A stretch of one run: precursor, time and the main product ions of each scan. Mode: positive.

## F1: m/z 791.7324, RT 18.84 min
{"msms": {"226.038": 479,"226.948": 999,"250.167": 510,"371.210": 489,"430.919": 489,"457.323": 530,"460.307": 510,"574.520": 459,"703.989": 459,"709.609": 530,"760.591": 520,"768.825": 520,"788.518": 500,"788.971": 469}}

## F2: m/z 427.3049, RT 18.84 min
{"msms": {"158.960": 539,"163.143": 314,"226.951": 999,"252.916": 281,"303.310": 275,"311.314": 258,"325.864": 230,"356.984": 309,"362.921": 432,"380.416": 264,"389.212": 236,"409.713": 258,"411.378": 292,"415.863": 247}}

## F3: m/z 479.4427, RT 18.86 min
{"msms": {"111.110": 150,"173.101": 147,"285.059": 147,"321.321": 539,"321.981": 142,"332.295": 160,"345.899": 131,"371.145": 139,"423.369": 152,"441.284": 179,"461.429": 999,"462.426": 371,"463.430": 227,"476.341": 136}}

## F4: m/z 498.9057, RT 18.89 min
{"msms": {"77.110": 50,"148.092": 59,"158.962": 190,"226.951": 999,"227.954": 68,"228.954": 76,"294.941": 111,"295.925": 69,"362.920": 214,"430.907": 68,"455.319": 132,"495.428": 56,"496.314": 118,"497.315": 113}}

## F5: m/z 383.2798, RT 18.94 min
{"msms": {"54.899": 66,"184.889": 47,"188.105": 61,"215.022": 61,"269.212": 51,"301.209": 46,"313.237": 45,"317.965": 57,"325.113": 46,"343.146": 50,"353.259": 51,"381.150": 47,"381.264": 78,"383.278": 999}}

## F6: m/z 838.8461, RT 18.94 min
{"msms": {"158.967": 375,"217.106": 361,"221.174": 703,"226.950": 999,"266.171": 393,"294.936": 305,"362.927": 314,"408.309": 684,"455.320": 300,"566.890": 411,"702.864": 351,"834.771": 361,"835.781": 375,"836.754": 411}}

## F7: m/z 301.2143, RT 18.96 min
{"msms": {"174.069": 35,"177.113": 36,"184.881": 49,"194.815": 35,"196.145": 32,"228.073": 41,"232.984": 52,"257.252": 32,"262.258": 33,"274.824": 36,"283.171": 59,"284.177": 34,"290.147": 42,"301.211": 999}}

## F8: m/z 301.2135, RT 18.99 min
{"msms": {"84.040": 660,"95.084": 796,"141.937": 627,"163.041": 610,"171.070": 695,"184.891": 813,"185.156": 745,"189.780": 644,"198.078": 678,"232.985": 610,"239.101": 627,"257.246": 813,"283.168": 999,"299.344": 660}}

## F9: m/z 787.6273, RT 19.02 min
{"msms": {"122.990": 155,"170.180": 171,"225.195": 165,"237.165": 152,"243.845": 190,"261.145": 235,"301.209": 999,"302.203": 162,"305.240": 155,"389.235": 152,"430.442": 174,"457.505": 212,"548.296": 152,"785.696": 187}}

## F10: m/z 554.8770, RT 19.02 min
{"msms": {"171.945": 136,"173.077": 174,"189.070": 149,"270.276": 128,"289.190": 155,"301.208": 999,"302.210": 195,"302.236": 138,"320.176": 141,"455.302": 168,"509.223": 128,"531.009": 155,"546.276": 133,"554.873": 551}}

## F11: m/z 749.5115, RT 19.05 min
{"msms": {"153.063": 870,"158.105": 799,"179.096": 656,"200.948": 671,"265.955": 999,"279.201": 713,"302.209": 699,"338.952": 642,"339.152": 656,"467.345": 685,"572.523": 827,"573.137": 671,"600.599": 656,"747.501": 785}}

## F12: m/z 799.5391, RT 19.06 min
{"msms": {"115.048": 118,"149.136": 103,"324.927": 99,"337.275": 124,"519.289": 193,"521.304": 138,"522.305": 120,"795.551": 103,"795.723": 124,"796.522": 141,"796.702": 141,"797.536": 113,"797.665": 111,"799.537": 999}}

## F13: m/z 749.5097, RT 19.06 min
{"msms": {"129.980": 71,"152.974": 68,"158.961": 71,"226.949": 120,"299.195": 65,"301.233": 74,"309.133": 65,"489.424": 80,"682.147": 85,"706.195": 68,"732.678": 72,"741.633": 77,"746.562": 69,"749.511": 999}}

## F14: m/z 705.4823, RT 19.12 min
{"msms": {"158.964": 127,"183.961": 83,"226.950": 371,"294.941": 85,"393.206": 76,"407.105": 76,"429.017": 75,"430.914": 297,"461.164": 85,"566.893": 93,"685.691": 107,"689.770": 79,"701.450": 73,"705.478": 999}}

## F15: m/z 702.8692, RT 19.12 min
{"msms": {"59.985": 237,"158.963": 404,"226.950": 999,"333.233": 218,"362.928": 232,"430.915": 934,"495.885": 228,"498.897": 381,"501.909": 237,"566.891": 242,"640.199": 223,"686.648": 283,"693.943": 242,"700.548": 274}}

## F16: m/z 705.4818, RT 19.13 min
{"msms": {"126.972": 53,"158.966": 108,"226.949": 226,"301.211": 49,"323.030": 50,"327.238": 52,"362.925": 72,"430.916": 95,"432.906": 51,"500.902": 53,"634.864": 56,"702.643": 64,"703.339": 56,"705.476": 999}}

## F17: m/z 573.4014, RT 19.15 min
{"msms": {"219.162": 105,"219.186": 103,"226.954": 115,"292.110": 103,"295.241": 115,"301.201": 208,"321.212": 101,"340.988": 105,"409.329": 98,"430.354": 103,"438.227": 105,"441.304": 204,"570.470": 115,"573.401": 999}}

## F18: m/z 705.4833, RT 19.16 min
{"msms": {"209.078": 77,"226.952": 201,"252.182": 73,"266.966": 79,"318.188": 75,"421.237": 77,"430.918": 123,"437.189": 69,"498.907": 110,"615.896": 70,"660.980": 75,"664.998": 69,"685.642": 85,"705.478": 999}}

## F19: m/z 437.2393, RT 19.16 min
{"msms": {"85.936": 73,"184.893": 72,"288.865": 68,"297.713": 65,"301.223": 72,"329.239": 73,"357.361": 183,"358.357": 70,"371.172": 107,"372.226": 78,"377.169": 67,"379.298": 78,"434.354": 88,"437.238": 999}}

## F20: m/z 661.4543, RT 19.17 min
{"msms": {"133.098": 62,"174.943": 61,"218.106": 65,"226.957": 97,"261.132": 70,"267.025": 62,"293.173": 62,"457.072": 70,"607.386": 62,"658.422": 97,"658.481": 90,"659.435": 62,"659.585": 150,"661.452": 999}}

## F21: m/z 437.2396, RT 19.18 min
{"msms": {"149.027": 84,"155.128": 70,"207.071": 55,"356.728": 56,"357.357": 115,"358.356": 96,"371.168": 141,"372.687": 77,"373.152": 64,"394.998": 56,"398.236": 70,"421.366": 99,"422.387": 84,"437.235": 999}}

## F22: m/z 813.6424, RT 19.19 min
{"msms": {"98.103": 91,"158.961": 63,"193.042": 80,"218.109": 65,"226.949": 103,"325.131": 74,"327.176": 80,"327.228": 999,"328.233": 257,"329.244": 180,"397.359": 91,"455.303": 114,"463.203": 67,"813.638": 421}}

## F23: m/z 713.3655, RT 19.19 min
{"msms": {"158.965": 352,"173.081": 108,"215.095": 117,"217.085": 100,"226.950": 999,"227.958": 144,"327.225": 100,"359.874": 100,"541.357": 102,"648.559": 148,"709.158": 185,"710.141": 160,"711.160": 198,"711.600": 125}}

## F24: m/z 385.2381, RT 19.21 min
{"msms": {"101.044": 84,"132.052": 100,"137.113": 71,"161.207": 86,"173.081": 122,"193.886": 71,"238.296": 69,"239.940": 67,"278.867": 64,"301.177": 67,"319.249": 67,"327.221": 76,"383.274": 250,"385.234": 999}}

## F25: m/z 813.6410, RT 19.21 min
{"msms": {"146.055": 75,"287.124": 75,"291.987": 75,"301.221": 79,"327.002": 77,"327.225": 999,"328.011": 100,"328.234": 264,"330.246": 77,"381.249": 73,"385.234": 192,"782.209": 72,"810.714": 76,"811.731": 89}}

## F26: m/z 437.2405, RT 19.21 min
{"msms": {"162.999": 89,"232.880": 101,"264.172": 87,"301.211": 99,"340.253": 95,"351.654": 107,"357.352": 180,"358.361": 122,"371.158": 274,"422.358": 99,"434.422": 105,"435.310": 97,"435.373": 89,"437.236": 999}}

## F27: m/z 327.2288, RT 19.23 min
{"msms": {"127.014": 39,"150.124": 37,"170.969": 33,"219.949": 35,"250.225": 34,"261.132": 118,"267.261": 29,"289.168": 33,"308.247": 30,"319.025": 34,"322.940": 38,"325.169": 33,"325.233": 41,"327.225": 999}}

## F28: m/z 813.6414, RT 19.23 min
{"msms": {"158.964": 81,"197.977": 71,"226.949": 190,"274.227": 81,"327.225": 999,"327.949": 70,"328.231": 282,"329.242": 178,"385.231": 130,"453.303": 70,"477.436": 82,"537.896": 82,"667.177": 84,"813.633": 192}}

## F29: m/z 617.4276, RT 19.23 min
{"msms": {"143.040": 80,"217.108": 70,"255.956": 58,"351.718": 78,"414.394": 61,"457.019": 64,"487.267": 76,"515.330": 74,"539.234": 71,"552.252": 77,"613.889": 71,"615.367": 67,"615.573": 161,"617.424": 999}}

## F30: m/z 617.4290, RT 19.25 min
{"msms": {"129.986": 147,"215.146": 50,"217.108": 146,"277.165": 46,"481.201": 56,"508.158": 48,"584.894": 49,"589.046": 55,"613.882": 53,"614.510": 58,"615.380": 64,"615.484": 52,"615.573": 100,"617.424": 999}}

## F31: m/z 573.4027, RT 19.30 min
{"msms": {"129.983": 390,"146.124": 351,"174.011": 359,"175.145": 390,"189.025": 382,"216.931": 414,"226.949": 999,"369.675": 398,"412.305": 351,"441.306": 507,"519.998": 468,"527.395": 343,"570.438": 336,"571.458": 585}}

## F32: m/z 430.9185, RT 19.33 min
{"msms": {"123.115": 92,"149.140": 69,"158.962": 208,"226.952": 999,"227.955": 163,"228.963": 106,"294.933": 66,"362.914": 73,"371.151": 76,"377.226": 83,"423.364": 76,"428.304": 131,"428.445": 96,"429.299": 124}}

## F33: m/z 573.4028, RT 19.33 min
{"msms": {"122.097": 112,"129.093": 64,"226.951": 82,"300.969": 136,"351.267": 63,"371.156": 79,"401.949": 62,"434.904": 60,"441.307": 62,"510.512": 63,"540.341": 70,"571.364": 63,"571.455": 68,"573.399": 999}}

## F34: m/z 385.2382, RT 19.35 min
{"msms": {"77.008": 37,"192.788": 36,"220.193": 47,"269.254": 35,"281.915": 46,"300.671": 39,"321.121": 38,"325.885": 64,"335.101": 49,"338.344": 44,"383.177": 40,"383.277": 170,"383.313": 85,"385.237": 999}}

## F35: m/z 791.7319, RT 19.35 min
{"msms": {"158.972": 33,"226.954": 82,"265.969": 51,"305.000": 34,"345.281": 35,"347.132": 37,"362.919": 54,"379.911": 37,"427.283": 47,"430.920": 50,"615.215": 37,"632.080": 39,"713.391": 40,"791.724": 999}}

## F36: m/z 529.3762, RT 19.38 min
{"msms": {"173.076": 79,"226.771": 80,"227.947": 90,"245.111": 80,"261.141": 68,"287.955": 76,"392.273": 77,"465.437": 87,"487.097": 66,"495.829": 68,"502.201": 69,"511.368": 68,"512.426": 102,"529.373": 999}}

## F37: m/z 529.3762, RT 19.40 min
{"msms": {"195.054": 65,"217.109": 67,"226.948": 90,"245.097": 67,"311.290": 81,"345.300": 70,"390.923": 77,"430.906": 70,"446.514": 65,"483.271": 68,"510.586": 74,"527.371": 64,"527.417": 93,"529.370": 999}}

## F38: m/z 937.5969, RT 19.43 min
{"msms": {"158.962": 116,"226.949": 304,"319.906": 89,"362.925": 81,"378.904": 79,"386.234": 79,"442.303": 94,"461.435": 215,"610.175": 84,"624.834": 81,"656.189": 91,"659.353": 118,"681.343": 96,"937.586": 999}}

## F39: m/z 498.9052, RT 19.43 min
{"msms": {"158.964": 243,"226.952": 999,"271.907": 83,"314.741": 91,"360.747": 104,"362.910": 104,"369.273": 82,"430.913": 115,"431.919": 76,"435.097": 93,"441.299": 187,"456.316": 82,"496.310": 96,"496.824": 82}}

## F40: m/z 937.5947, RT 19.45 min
{"msms": {"156.957": 73,"158.977": 76,"174.950": 72,"189.135": 87,"197.973": 75,"226.950": 126,"301.083": 75,"304.981": 76,"341.252": 81,"659.347": 215,"659.402": 108,"681.362": 73,"933.203": 80,"937.586": 999}}

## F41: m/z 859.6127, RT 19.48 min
{"msms": {"195.032": 91,"226.949": 209,"228.951": 93,"299.108": 87,"315.155": 74,"390.845": 74,"441.298": 999,"442.298": 342,"444.304": 108,"566.895": 135,"794.958": 87,"855.642": 80,"855.730": 112,"856.663": 108}}

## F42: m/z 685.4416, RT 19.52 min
{"msms": {"90.979": 23,"197.050": 21,"215.153": 22,"226.952": 33,"243.933": 32,"265.968": 32,"294.950": 23,"615.489": 24,"619.517": 24,"671.631": 37,"681.682": 22,"683.429": 22,"683.593": 26,"685.437": 999}}

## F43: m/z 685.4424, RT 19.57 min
{"msms": {"129.986": 40,"158.967": 76,"195.995": 41,"226.951": 73,"340.369": 38,"352.251": 37,"532.963": 41,"614.490": 46,"619.449": 78,"649.416": 65,"650.918": 47,"667.536": 38,"683.415": 55,"685.434": 999}}

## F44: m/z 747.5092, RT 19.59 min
{"msms": {"226.950": 120,"261.122": 83,"329.242": 79,"441.216": 79,"441.293": 999,"442.295": 282,"472.894": 118,"493.272": 212,"495.287": 89,"510.391": 97,"532.496": 79,"583.648": 91,"738.337": 107,"745.406": 88}}

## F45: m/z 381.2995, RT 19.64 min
{"msms": {"107.964": 961,"158.818": 746,"158.960": 746,"160.047": 620,"165.809": 607,"172.118": 721,"243.023": 569,"253.224": 594,"269.801": 784,"311.111": 544,"343.125": 594,"356.311": 557,"379.136": 607,"379.252": 999}}

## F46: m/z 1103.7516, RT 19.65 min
{"msms": {"135.003": 100,"226.950": 281,"298.962": 104,"362.905": 146,"441.292": 369,"442.289": 199,"493.943": 110,"669.411": 93,"685.421": 999,"686.424": 522,"687.434": 146,"687.450": 100,"971.923": 95,"1103.736": 122}}

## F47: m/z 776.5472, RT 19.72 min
{"msms": {"118.118": 293,"226.951": 484,"232.979": 249,"276.922": 222,"446.892": 333,"495.289": 275,"496.290": 337,"498.293": 275,"521.310": 351,"522.317": 298,"770.845": 235,"773.527": 226,"774.516": 413,"776.538": 999}}

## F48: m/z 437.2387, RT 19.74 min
{"msms": {"97.041": 101,"158.965": 108,"216.913": 126,"226.946": 98,"257.160": 106,"294.156": 113,"357.351": 184,"369.161": 101,"371.157": 146,"399.248": 151,"402.226": 101,"434.236": 96,"434.334": 116,"437.238": 999}}

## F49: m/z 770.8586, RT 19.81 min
{"msms": {"108.080": 102,"110.063": 120,"158.962": 292,"168.057": 134,"226.952": 999,"228.968": 102,"294.937": 120,"362.930": 218,"363.007": 112,"430.917": 318,"498.908": 392,"566.888": 204,"606.367": 102,"634.873": 232}}

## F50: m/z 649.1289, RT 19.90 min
{"msms": {"158.964": 116,"226.953": 163,"243.948": 68,"446.893": 74,"447.906": 82,"493.267": 74,"509.397": 217,"584.391": 74,"629.583": 133,"645.884": 80,"646.542": 82,"647.431": 152,"647.554": 205,"649.120": 999}}

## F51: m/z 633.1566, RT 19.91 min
{"msms": {"132.986": 95,"158.963": 770,"226.949": 999,"253.147": 101,"294.936": 332,"362.925": 363,"373.101": 166,"403.776": 99,"430.103": 111,"430.914": 539,"498.908": 265,"538.152": 97,"566.887": 114,"631.436": 201}}

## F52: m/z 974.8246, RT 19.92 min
{"msms": {"125.056": 112,"226.950": 999,"294.939": 149,"314.214": 114,"362.923": 459,"430.911": 345,"441.301": 147,"456.817": 123,"559.517": 114,"566.887": 119,"634.875": 211,"702.864": 329,"770.848": 176,"838.839": 250}}

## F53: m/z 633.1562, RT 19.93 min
{"msms": {"158.964": 151,"226.952": 192,"254.975": 37,"362.925": 202,"363.928": 40,"430.913": 144,"481.990": 29,"498.893": 34,"553.995": 35,"566.890": 39,"599.846": 34,"631.444": 82,"631.554": 35,"633.149": 999}}

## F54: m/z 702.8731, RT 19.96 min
{"msms": {"85.879": 104,"158.963": 584,"226.950": 999,"228.954": 113,"294.941": 109,"362.924": 702,"363.938": 153,"430.914": 850,"431.919": 207,"498.903": 195,"509.388": 107,"566.897": 122,"634.880": 109,"700.382": 142}}

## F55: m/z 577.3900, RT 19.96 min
{"msms": {"158.967": 76,"201.162": 74,"226.950": 160,"420.874": 67,"439.149": 69,"441.298": 104,"507.141": 76,"509.396": 999,"510.402": 204,"511.396": 121,"512.401": 118,"535.352": 117,"575.412": 107,"577.387": 184}}

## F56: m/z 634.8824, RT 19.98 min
{"msms": {"81.992": 82,"157.117": 81,"158.964": 444,"184.883": 71,"226.952": 999,"294.946": 135,"362.924": 184,"409.925": 79,"430.912": 620,"498.899": 140,"509.391": 117,"538.077": 74,"632.433": 102,"633.149": 289}}

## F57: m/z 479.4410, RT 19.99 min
{"msms": {"225.136": 102,"226.135": 71,"321.326": 198,"343.075": 67,"355.247": 81,"405.356": 69,"420.357": 67,"421.362": 75,"422.357": 93,"423.371": 74,"441.298": 175,"461.427": 294,"462.427": 158,"479.437": 999}}

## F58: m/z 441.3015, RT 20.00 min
{"msms": {"172.139": 44,"173.075": 45,"211.799": 45,"226.954": 61,"305.157": 44,"337.150": 49,"371.161": 92,"372.176": 47,"389.701": 50,"438.236": 52,"438.769": 55,"439.237": 54,"439.369": 62,"441.298": 999}}

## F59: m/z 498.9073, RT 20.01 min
{"msms": {"90.976": 54,"158.963": 169,"226.950": 999,"227.958": 65,"294.938": 109,"296.994": 54,"335.358": 56,"362.927": 289,"430.928": 78,"434.965": 54,"441.295": 78,"496.329": 109,"496.823": 87,"497.290": 52}}

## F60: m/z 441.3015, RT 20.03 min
{"msms": {"169.952": 35,"262.276": 35,"306.892": 63,"315.151": 70,"322.335": 35,"355.868": 38,"371.161": 112,"371.667": 35,"372.165": 35,"421.357": 37,"438.240": 123,"439.237": 42,"439.267": 38,"441.296": 999}}

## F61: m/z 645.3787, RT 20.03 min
{"msms": {"106.954": 86,"158.963": 461,"162.082": 81,"197.972": 81,"226.949": 200,"362.926": 91,"377.008": 76,"442.873": 106,"461.257": 87,"509.393": 999,"510.399": 646,"577.359": 104,"579.168": 79,"629.585": 86}}

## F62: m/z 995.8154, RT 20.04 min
{"msms": {"157.131": 64,"215.914": 88,"226.947": 255,"265.956": 67,"362.923": 94,"384.023": 64,"389.264": 70,"430.922": 92,"509.395": 999,"510.400": 355,"634.874": 63,"685.418": 62,"789.549": 64,"927.656": 90}}

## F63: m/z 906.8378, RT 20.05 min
{"msms": {"158.963": 165,"226.950": 999,"294.934": 146,"362.928": 286,"430.921": 416,"498.902": 110,"566.884": 199,"634.880": 158,"702.862": 140,"770.836": 197,"770.872": 236,"771.836": 124,"801.615": 112,"906.833": 118}}

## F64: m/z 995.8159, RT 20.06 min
{"msms": {"158.964": 176,"226.950": 216,"242.922": 110,"265.968": 110,"294.940": 76,"430.924": 144,"441.306": 98,"506.525": 73,"509.394": 999,"510.401": 568,"511.404": 95,"541.901": 90,"577.392": 109,"855.636": 73}}

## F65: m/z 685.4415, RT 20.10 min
{"msms": {"159.971": 19,"226.947": 36,"240.942": 18,"242.934": 18,"265.957": 27,"343.904": 21,"379.195": 19,"385.262": 19,"409.397": 19,"434.895": 20,"456.827": 23,"683.430": 23,"683.622": 19,"685.434": 999}}

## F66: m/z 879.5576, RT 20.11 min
{"msms": {"147.146": 32,"158.876": 35,"190.885": 31,"217.104": 999,"218.108": 141,"226.948": 100,"362.924": 36,"378.893": 31,"498.905": 34,"509.393": 34,"566.869": 36}}

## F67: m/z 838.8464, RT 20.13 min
{"msms": {"165.083": 82,"173.077": 999,"174.078": 277,"179.040": 86,"226.950": 846,"362.932": 123,"462.424": 109,"498.910": 143,"507.438": 81,"566.887": 170,"702.871": 179,"703.900": 93,"834.794": 84,"836.778": 82}}

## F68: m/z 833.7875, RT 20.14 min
{"msms": {"172.886": 74,"173.076": 999,"216.918": 77,"220.926": 74,"226.950": 150,"242.932": 115,"363.266": 99,"364.275": 81,"461.425": 100,"498.887": 93,"560.886": 88,"634.854": 68,"696.848": 64,"770.848": 74}}

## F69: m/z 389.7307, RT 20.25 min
{"msms": {"228.937": 852,"244.867": 934,"269.955": 999,"277.089": 835,"295.108": 868,"295.888": 835,"305.865": 770,"343.887": 835,"345.405": 819,"345.897": 982,"349.256": 819,"360.194": 819,"378.221": 786,"381.724": 934}}

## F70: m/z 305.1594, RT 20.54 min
{"msms": {"73.965": 52,"175.147": 43,"189.893": 47,"190.872": 123,"226.892": 74,"235.933": 45,"245.897": 67,"253.886": 42,"256.915": 48,"262.863": 89,"263.865": 51,"280.866": 188,"298.876": 43,"305.156": 999}}

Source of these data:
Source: Peltigera hymenina (lichen)
MS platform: maXis
Preparation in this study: Lichen surface scraped with a needle, extracted with organic solvent (50:50 acetonitrile/water), analysed by UHPLC on a C18 column with Maxis Q-TOF, positive ESI, data-dependent MS/MS.
Method: UHPLC C18, Maxis Q-TOF, positive ESI
Material: lichen surface scrape
Extract: 50:50 acetonitrile/water
Study: Peltigera sp Lichen Average Surface Scrape
